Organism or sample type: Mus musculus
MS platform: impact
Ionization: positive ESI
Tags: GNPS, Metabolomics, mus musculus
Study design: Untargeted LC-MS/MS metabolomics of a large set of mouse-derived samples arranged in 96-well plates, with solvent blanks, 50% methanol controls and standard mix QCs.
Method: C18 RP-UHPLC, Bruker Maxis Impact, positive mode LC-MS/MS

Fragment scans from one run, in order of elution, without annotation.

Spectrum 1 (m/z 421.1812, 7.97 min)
vs, over 50%:
182.948
s, 15 to 50%:
164.982	181.953	183.948	184.947
m, 4 to 15%:
134.924	146.972	178.962	200.959	313.272	353.211

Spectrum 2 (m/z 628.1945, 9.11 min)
vs, over 50%:
223.061	355.068
s, 15 to 50%:
225.041	266.996	281.048	285.009	299.059	356.068	357.066	359.025	371.101
m, 4 to 15%:
73.046	147.063	149.042	167.054	207.029	224.063	282.048	286.008	297.078	300.059	341.016	358.069	360.029	372.107	373.079	373.102	429.089

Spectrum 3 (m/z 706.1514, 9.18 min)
vs, over 50%:
706.147
m, 4 to 15%:
447.293	525.845

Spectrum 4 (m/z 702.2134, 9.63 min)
vs, over 50%:
223.061	299.059	355.069
s, 15 to 50%:
225.044	281.051	285.008	341.015	356.072	357.066	359.029	371.097	429.089
m, 4 to 15%:
73.047	149.042	167.053	224.065	266.999	282.053	286.005	297.089	300.061	342.020	360.031	361.027	372.101	373.098	430.080	445.121

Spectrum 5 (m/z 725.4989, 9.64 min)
vs, over 50%:
725.493
m, 4 to 15%:
722.498

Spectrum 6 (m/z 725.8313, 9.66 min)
vs, over 50%:
725.832
w, up to 4%:
723.536

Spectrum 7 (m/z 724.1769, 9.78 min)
vs, over 50%:
447.290	467.809	621.419	721.490	721.730	721.980	722.235	722.473

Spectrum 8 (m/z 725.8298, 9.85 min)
vs, over 50%:
725.830
w, up to 4%:
117.090	186.124	389.251	400.262	409.766	437.282	438.296	447.287	467.303	496.839	525.845	554.373	722.483	723.512

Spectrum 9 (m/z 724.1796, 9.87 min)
vs, over 50%:
117.087	186.122	351.229	389.250	447.295	467.308	496.331	612.422	679.464	721.474	721.739	721.989

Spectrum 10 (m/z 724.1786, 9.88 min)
vs, over 50%:
117.087	351.228	389.251	409.267	409.777	496.330	505.331	525.354	721.494

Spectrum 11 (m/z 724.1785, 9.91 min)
vs, over 50%:
117.088	244.163	380.746	389.252	409.270	438.292	447.299	467.813	505.335	721.490
s, 15 to 50%:
157.099	438.786	495.315	496.336

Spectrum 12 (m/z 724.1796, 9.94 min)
vs, over 50%:
117.085	157.105	176.135	186.120	438.290	438.794	467.309	612.414	621.412	641.427	679.444
s, 15 to 50%:
115.074	447.294

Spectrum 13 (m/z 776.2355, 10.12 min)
vs, over 50%:
355.068
s, 15 to 50%:
223.063	281.047	285.005	299.060	341.019	356.069	357.067	359.026	360.029	371.100	429.083	773.021
m, 4 to 15%:
147.061	149.041	224.065	225.042	266.996	286.006	297.080	300.062	301.060	372.101	415.041	430.091	432.085	774.191	774.530

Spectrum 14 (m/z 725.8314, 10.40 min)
vs, over 50%:
725.832
m, 4 to 15%:
554.376

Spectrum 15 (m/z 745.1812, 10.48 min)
vs, over 50%:
745.176
m, 4 to 15%:
467.807

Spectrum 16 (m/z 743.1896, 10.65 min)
vs, over 50%:
157.103	380.242	389.249	467.309	496.829	621.417

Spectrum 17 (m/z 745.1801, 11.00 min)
vs, over 50%:
745.177
m, 4 to 15%:
467.300

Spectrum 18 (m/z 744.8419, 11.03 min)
vs, over 50%:
744.840
m, 4 to 15%:
505.337	738.495

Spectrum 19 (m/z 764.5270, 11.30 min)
vs, over 50%:
764.193	764.525	764.860
m, 4 to 15%:
763.497	763.843

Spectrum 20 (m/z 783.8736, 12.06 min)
vs, over 50%:
783.541	783.874	784.209
